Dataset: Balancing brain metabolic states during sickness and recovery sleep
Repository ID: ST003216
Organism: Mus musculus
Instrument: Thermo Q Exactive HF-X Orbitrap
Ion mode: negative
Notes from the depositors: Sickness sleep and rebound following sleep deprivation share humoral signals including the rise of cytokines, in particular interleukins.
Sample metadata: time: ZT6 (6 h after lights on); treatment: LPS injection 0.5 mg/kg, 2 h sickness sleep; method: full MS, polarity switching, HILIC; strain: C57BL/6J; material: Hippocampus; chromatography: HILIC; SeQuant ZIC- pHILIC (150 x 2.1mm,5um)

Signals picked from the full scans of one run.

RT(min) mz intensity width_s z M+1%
3.40 109.0406 1.7e6 4 - -
3.40 83.0250 1.6e6 4 - -
3.40 107.0362 1.4e6 4 - -
3.40 132.0565 9.4e5 4 - -
3.40 91.0299 8.1e5 10 - -
3.40 82.0410 7.4e5 9 - -
3.40 122.0358 6.0e5 9 - -
3.40 248.0799 4.8e5 11 - -
3.40 95.0249 4.6e5 17 - -
3.40 150.0671 4.1e5 12 - -
3.44 115.0763 4.3e6 16 - -
3.45 89.0094 1.8e6 9 - -
3.45 236.0047 4.6e5 19 - -
3.45 90.0342 4.5e5 8 - -
3.49 109.0406 2.1e6 6 - -
3.49 107.0362 1.8e6 6 - -
3.49 159.0666 5.0e5 6 - -
3.49 91.0308 4.8e5 6 - -
3.55 196.0283 2.7e5 12 - -
3.57 289.0371 6.2e5 11 - -
3.59 87.0088 4.3e6 12 - -
3.59 187.0485 3.9e5 18 - -
3.60 89.2694 1.7e6 15 - -
3.60 88.7802 1.5e6 15 - -
3.60 179.0559 9.4e5 16 - -
3.60 160.0614 8.0e5 11 - -
3.60 270.9753 5.0e5 11 - -
3.60 120.0565 3.3e5 14 - -
3.62 288.9859 4.7e5 12 - -
3.64 71.0138 1.5e6 19 - -
3.64 115.0207 5.1e5 9 - -
3.66 178.0179 6.3e5 11 - -
3.68 223.1186 7.3e5 14 - -
3.68 377.0406 7.0e5 17 - -
3.68 282.2801 3.6e5 50 - -
3.72 101.0607 3.8e6 5 - -
3.72 135.0451 4.0e5 9 - -
3.72 205.1596 2.9e5 253 - -
3.75 91.0219 4.5e6 7 - -
3.75 129.0192 3.4e6 44 - -
3.75 191.0196 2.9e6 19 - -
3.75 143.1076 2.8e6 6 - -
3.75 130.0508 3.6e5 15 - -
3.77 106.0409 4.6e6 5 - -
3.77 157.1232 3.9e6 11 - -
3.77 91.0286 1.9e6 10 - -
3.79 89.0315 1.8e6 6 - -
3.79 85.0295 9.6e5 6 - -
3.81 93.0345 3.6e6 9 - -
3.81 138.0195 3.1e6 6 - -
3.81 166.9935 1.2e6 3 1 4
3.81 119.0348 4.9e5 24 - -
3.83 101.0607 4.5e6 9 - -
3.83 121.0293 3.7e6 32 - -
3.83 103.0400 3.1e6 10 1 4
3.89 73.0294 2.0e6 14 - -
3.90 90.0277 1.9e6 8 - -
3.92 143.1076 3.0e6 6 - -
3.92 239.0438 1.3e6 15 1 9
3.94 106.0410 4.5e6 7 - -
3.94 82.0410 4.5e5 5 - -
3.94 91.0300 3.9e5 5 - -
3.94 134.0433 3.5e5 14 - -
3.96 134.0589 5.0e5 5 - -
3.96 134.0428 2.8e5 9 - -
3.98 101.0607 4.2e6 14 - -
3.98 129.0920 2.3e6 17 - -
3.98 169.0175 1.6e6 11 1 6
3.98 417.1166 4.9e5 15 1 21
4.00 93.0345 3.4e6 6 - -
4.00 255.2329 3.3e6 12 - -
4.00 143.1076 3.1e6 8 - -
4.00 135.0441 1.5e6 6 1 7
4.00 448.0404 7.6e5 24 - -
4.00 112.9855 7.4e5 24 - -
4.00 241.2172 3.4e5 158 - -
4.02 121.0294 3.9e6 11 - -
4.02 219.1753 2.9e6 14 - -
4.02 128.0352 2.2e6 10 - -
4.02 84.0090 1.2e6 18 - -
4.02 85.0294 1.2e6 17 - -
4.04 288.0713 5.0e5 18 1 13
4.05 157.1233 4.0e6 14 - -
4.05 255.2329 3.4e6 41 - -
4.05 283.2641 2.7e6 157 - -
4.05 541.1720 2.0e6 15 1 20
4.05 466.1020 7.3e5 20 - -
4.05 637.1602 3.4e5 15 1 31
4.05 223.0393 2.9e5 10 - -
4.07 138.0195 3.5e6 16 - -
4.07 533.1863 3.3e6 13 1 21
4.07 135.0441 2.1e6 4 1 5
4.07 107.0362 2.0e6 13 1 3
4.07 477.1772 1.1e6 19 - -
4.07 540.1758 5.1e5 16 - -
4.07 94.9902 2.9e5 9 - -
4.09 109.0406 1.5e6 4 - -
4.09 91.0301 1.1e6 4 - -
4.09 132.0566 9.5e5 4 - -
4.09 134.0595 9.5e5 11 1 7
4.09 92.0253 7.9e5 8 - -
4.09 120.0566 5.1e5 4 - -
4.09 145.0518 4.9e5 7 - -
4.09 133.0520 4.7e5 6 - -
4.09 163.0625 4.6e5 7 - -
4.09 136.0514 4.5e5 4 - -
4.09 121.0518 4.5e5 4 - -
4.09 148.0515 4.2e5 4 - -
4.09 105.0457 4.0e5 6 - -
4.09 150.0671 3.8e5 4 - -
4.09 130.0409 3.8e5 7 - -
4.09 147.0674 3.5e5 4 - -
4.09 134.0378 3.3e5 6 - -
4.09 110.0358 3.3e5 6 - -
4.09 131.0362 3.0e5 4 - -
4.09 118.0410 2.8e5 6 - -
4.09 122.0358 2.6e5 7 - -
4.13 166.9936 1.2e6 144 - -
4.13 140.9862 3.6e5 12 - -
4.15 101.0607 4.4e6 17 - -
4.15 93.0345 3.5e6 8 - -
4.15 143.1076 3.3e6 17 - -
4.15 219.1753 2.6e6 4 - -
4.15 152.0022 7.9e5 10 - -
4.17 84.0090 1.1e6 5 - -
4.20 138.0195 3.4e6 11 - -
4.20 129.0920 2.5e6 15 - -
4.20 131.0349 3.3e5 48 - -
4.20 350.1091 2.9e5 12 - -
4.20 177.0338 2.8e5 15 - -
4.22 73.0294 2.0e6 23 - -
4.24 135.0661 1.4e6 6 - -
4.28 93.0345 3.5e6 14 - -
4.28 112.0515 3.0e6 7 - -
4.28 116.0352 5.3e5 15 - -
4.28 372.9705 3.9e5 16 - -
4.30 76.9700 5.9e5 14 - -
4.32 135.0661 3.4e6 5 - -
4.34 121.0294 4.0e6 17 - -
4.34 112.0516 3.4e6 5 1 4
4.34 315.0850 1.3e6 15 1 11
4.36 91.0220 4.4e6 12 - -
4.36 106.0410 2.5e6 10 - -
4.36 285.0744 1.5e6 16 1 11
4.36 294.9932 5.6e5 46 - -
4.36 94.9901 2.7e5 7 - -
4.37 129.0920 2.4e6 10 - -
4.39 112.0515 3.3e6 9 1 4
4.41 128.0352 3.8e6 24 - -
4.41 143.1076 3.0e6 7 - -
4.41 76.9700 5.8e5 8 - -
4.43 91.0220 4.2e6 17 - -
4.43 157.1233 4.0e6 46 - -
4.43 121.0294 4.0e6 19 - -
4.43 138.0195 3.4e6 29 - -
4.43 248.0799 3.7e5 129 - -
4.43 94.9900 2.8e5 6 - -
4.45 112.9855 7.8e5 12 - -
4.45 96.9773 4.5e5 62 - -
4.47 85.0294 1.6e6 23 - -
4.49 124.9912 3.9e5 3 - -
4.49 161.0625 3.0e5 7 - -
4.51 101.0607 4.2e6 14 - -
4.51 155.0097 5.6e5 15 - -
4.52 71.0138 7.1e5 12 - -
4.52 102.0559 6.7e5 20 - -
4.54 135.0785 8.1e5 3 1 8
4.54 94.9901 4.1e5 8 - -
4.54 238.0435 3.8e5 17 - -
4.56 129.0920 2.4e6 9 - -
4.56 85.0294 2.3e6 6 1 6
4.56 73.0294 2.0e6 8 - -
4.56 239.0399 1.3e6 19 1 5
4.56 335.0791 6.7e5 19 - -
4.56 192.0230 6.6e5 52 - -
4.56 135.0525 5.1e5 7 - -
4.56 354.1398 4.3e5 18 - -
4.56 171.0428 4.1e5 12 - -
4.56 147.0298 3.8e5 46 - -
4.58 278.1291 1.5e6 12 1 12
4.58 135.0789 1.1e6 6 1 6
4.58 265.1478 9.4e5 122 1 13
4.58 169.0981 9.1e5 64 - -
4.58 71.0138 8.5e5 16 - -
4.58 101.0243 6.9e5 67 - -
4.58 423.1851 5.8e5 11 1 15
4.58 123.0215 4.3e5 16 - -
4.58 238.1277 3.6e5 175 - -
4.58 383.0992 2.9e5 15 - -
4.60 85.0295 2.5e6 3 1 6
4.60 135.0692 1.2e6 9 - -
4.60 161.0625 4.8e5 21 - -
4.60 177.0223 4.6e5 15 - -
4.60 181.0717 4.1e5 17 - -
4.60 422.1886 3.0e5 10 1 20
4.60 264.1087 2.6e5 11 - -
4.62 271.1398 3.4e5 10 - -
4.66 126.9871 2.6e6 4 - -
4.66 85.0294 2.5e6 4 - -
4.66 69.0345 1.7e6 11 1 5
4.66 179.0560 1.0e6 19 1 9
4.66 103.0400 9.5e5 13 - -
4.66 115.0399 8.9e5 21 - -
4.66 253.1292 8.7e5 18 1 15
4.66 195.0873 2.8e5 15 - -
4.67 101.0607 4.4e6 6 - -
4.67 73.0294 1.9e6 6 - -
4.69 134.0491 1.5e6 25 - -
4.69 69.0346 1.3e6 9 1 7
4.69 129.0385 6.2e5 25 - -
4.69 106.9807 4.6e5 18 - -
4.69 125.9907 4.2e5 18 - -
4.69 124.9883 4.2e5 8 - -
4.69 405.1243 3.6e5 10 - -
4.71 125.9946 1.4e6 15 - -
4.71 79.9573 6.5e5 18 - -
4.71 123.0216 6.1e5 8 - -
4.71 91.0301 3.0e5 13 - -
4.73 101.0607 4.5e6 4 - -
4.73 171.1390 1.6e6 10 - -
4.73 315.0027 4.6e5 25 - -
4.73 195.0443 3.6e5 17 - -
4.75 121.0294 4.2e6 52 - -
4.75 144.0301 5.3e5 28 - -
4.75 135.0540 4.7e5 9 - -
4.77 135.0794 5.7e5 6 - -
4.77 317.0181 4.4e5 15 - -
4.79 123.0216 5.9e5 5 - -
4.81 369.0607 3.4e6 17 1 10
4.81 73.0294 1.9e6 9 - -
4.81 336.0791 7.5e5 18 - -
4.81 107.0362 7.2e5 10 - -
4.81 372.1047 4.1e5 19 - -
4.81 135.0698 3.7e5 12 - -
4.82 138.0195 3.3e6 6 - -
4.82 152.0352 6.4e5 339 - -
4.82 103.0148 5.7e5 3 - -
4.82 387.1216 5.6e5 17 1 20
4.82 96.9773 4.5e5 20 - -
4.82 135.0785 3.6e5 8 - -
4.82 124.9941 3.2e5 9 - -
4.82 200.0563 2.9e5 17 - -
4.84 129.0920 2.4e6 17 - -
4.84 487.1317 3.0e5 12 - -
4.86 110.0246 8.1e5 17 - -
4.86 132.0566 4.8e5 11 - -
4.86 163.0625 4.2e5 10 - -
4.86 121.0518 3.6e5 8 - -
4.86 145.0519 3.0e5 16 - -
4.86 148.0515 2.8e5 8 - -
4.88 454.1502 6.1e5 18 1 16
4.88 495.1176 3.4e5 17 - -
4.92 85.0294 1.3e6 5 - -
4.92 119.0348 5.9e5 29 - -
4.92 245.0777 4.1e5 17 - -
4.94 138.0195 3.4e6 7 - -
4.94 126.9871 1.1e6 8 - -
4.94 76.9700 5.9e5 41 - -
4.96 255.2329 3.3e6 25 - -
4.98 135.0312 4.4e6 6 - -
4.99 164.0716 2.4e6 6 - -
4.99 85.0294 1.2e6 8 - -
4.99 115.0399 8.3e5 7 - -
5.01 73.0294 1.9e6 9 - -
5.03 173.0953 2.9e5 7 - -
5.05 143.1076 3.3e6 33 - -
5.05 138.0195 3.3e6 7 - -
5.05 129.0920 2.7e6 14 - -
5.05 171.1390 1.5e6 32 - -
5.05 112.9855 7.7e5 9 - -
5.05 93.0013 6.9e5 41 - -
5.05 322.1142 4.4e5 29 1 14
5.07 101.0607 4.6e6 33 - -
5.09 217.0829 2.2e6 9 - -
5.09 146.0457 2.0e6 6 - -
5.11 106.0410 4.4e6 7 - -
5.11 145.0519 3.1e5 7 - -
5.13 85.0294 1.2e6 7 - -
5.13 83.0250 9.0e5 6 - -
5.13 92.0254 4.9e5 23 - -
5.13 91.0301 4.2e5 6 - -
5.13 346.1189 3.6e5 17 - -
5.15 115.0400 9.4e5 10 - -
5.15 112.9855 7.6e5 12 - -
5.15 163.0621 2.6e5 8 - -
5.16 138.0196 3.4e6 9 - -
5.16 189.0404 9.2e5 7 - -
5.16 187.0723 7.4e5 9 - -
5.18 146.0458 2.6e6 9 1 7
5.18 147.0450 3.3e5 16 - -
5.20 157.1233 4.3e6 29 - -
5.20 217.0829 3.3e6 9 1 8
5.20 193.0716 1.4e6 17 1 7
5.20 199.1703 9.0e5 14 - -
5.20 76.9700 5.7e5 10 - -
5.20 156.0752 3.8e5 16 - -
5.22 173.0955 1.3e6 16 - -
5.24 189.0404 1.1e6 5 - -
5.24 96.9773 4.3e5 17 - -
5.26 106.0410 3.8e6 5 - -
5.26 93.0345 3.7e6 49 - -
5.31 85.0295 1.3e6 18 - -
5.33 151.0399 6.6e5 20 - -
5.37 101.0607 4.2e6 5 - -
5.37 138.0196 3.3e6 8 - -
5.37 129.0920 2.5e6 14 - -
5.37 146.0458 2.2e6 11 - -
5.39 235.0823 1.5e6 29 1 8
5.39 174.0407 1.3e6 98 - -
5.39 115.0400 9.2e5 34 - -
5.39 99.0087 5.3e5 108 - -
5.43 107.0363 3.3e6 5 - -
5.43 132.0566 1.7e6 5 - -
5.43 121.0519 1.2e6 5 - -
5.43 148.0516 7.0e5 5 - -
5.43 133.0519 6.9e5 5 - -
5.43 134.0359 5.4e5 5 - -
5.43 145.0520 5.3e5 7 - -
5.43 136.0515 5.2e5 8 - -
5.43 120.0566 4.5e5 8 - -
5.43 150.0672 4.4e5 7 - -
5.43 173.0829 3.8e5 5 - -
5.43 175.0624 3.6e5 5 - -
5.43 118.0410 3.3e5 7 - -
5.43 130.0409 3.2e5 7 - -
5.47 101.0243 7.1e5 37 - -
5.47 76.9700 6.2e5 12 - -
5.49 73.0295 2.2e6 14 - -
5.50 107.0362 4.5e6 3 - -
5.50 132.0566 2.2e6 3 - -
5.50 121.0519 2.0e6 3 - -
5.50 109.0406 1.8e6 5 - -
5.50 134.0471 1.4e6 5 - -
5.50 163.0625 1.3e6 9 - -
5.50 148.0516 1.1e6 5 - -
5.50 145.0519 9.6e5 5 - -
5.50 133.0519 9.4e5 5 - -
5.50 134.0359 8.7e5 5 - -
5.50 82.0410 8.6e5 5 - -
5.50 136.0515 8.3e5 5 - -
5.50 171.0669 8.2e5 5 - -
5.50 159.0671 7.9e5 5 - -
5.50 131.0362 7.7e5 5 - -
5.50 147.0676 7.6e5 8 - -
5.50 120.0566 7.2e5 5 - -
5.50 91.0301 7.0e5 5 - -
5.50 157.0520 6.6e5 11 - -
5.50 150.0671 6.4e5 5 - -
5.50 122.0359 6.3e5 5 - -
5.50 173.0830 5.4e5 5 - -
5.50 175.0624 5.4e5 5 - -
5.50 124.0515 5.4e5 5 - -
5.50 118.0410 5.0e5 5 - -
5.50 130.0409 4.9e5 5 - -
5.50 177.0781 4.2e5 10 - -
5.50 108.0203 4.2e5 9 - -
5.50 189.0779 4.0e5 5 - -
5.50 105.0457 3.9e5 5 - -
5.50 162.0672 3.9e5 5 - -
5.50 138.0672 3.6e5 5 - -
5.50 110.0359 3.6e5 5 - -
5.50 202.0734 3.0e5 8 - -
5.50 149.0468 3.0e5 10 - -
5.50 146.0723 2.9e5 11 - -
5.54 138.0196 3.3e6 10 - -
5.54 255.2329 2.7e6 96 - -
5.54 85.0295 1.2e6 16 - -
5.56 93.0345 3.7e6 7 - -
5.56 94.9901 3.2e5 8 - -
5.56 174.9565 2.8e5 29 - -
5.58 187.0723 3.3e6 28 1 7
5.58 84.0090 1.1e6 10 1 5
5.60 101.0607 4.4e6 14 - -
5.60 123.0215 3.3e5 8 - -
5.62 76.9700 6.1e5 8 - -
5.64 106.0410 3.8e6 7 - -
5.64 107.0362 1.6e6 5 - -
5.64 132.0566 1.1e6 5 - -
5.64 121.0518 1.0e6 3 - -
5.64 78.9188 5.1e5 6 - -
5.64 148.0516 5.1e5 5 - -
5.64 136.0515 4.6e5 7 - -
5.64 82.0410 4.5e5 5 - -
5.64 133.0518 4.3e5 5 - -
5.64 150.0672 3.6e5 5 - -
5.64 134.0359 3.5e5 7 - -
5.64 159.0677 3.2e5 7 - -
5.64 171.0677 3.0e5 8 - -
5.66 174.9565 3.5e5 10 - -
5.67 102.0560 6.9e5 59 - -
5.67 130.0872 5.1e5 8 - -
5.71 138.0196 3.4e6 10 - -
5.71 94.9901 3.5e5 10 - -
5.73 129.0920 2.5e6 27 - -
5.73 254.6978 3.5e5 32 - -
5.75 254.9332 3.5e5 22 - -
5.77 143.1076 3.4e6 34 - -
5.77 78.9188 1.4e6 20 - -
5.77 76.9700 6.9e5 12 - -
5.77 123.0215 4.0e5 10 - -
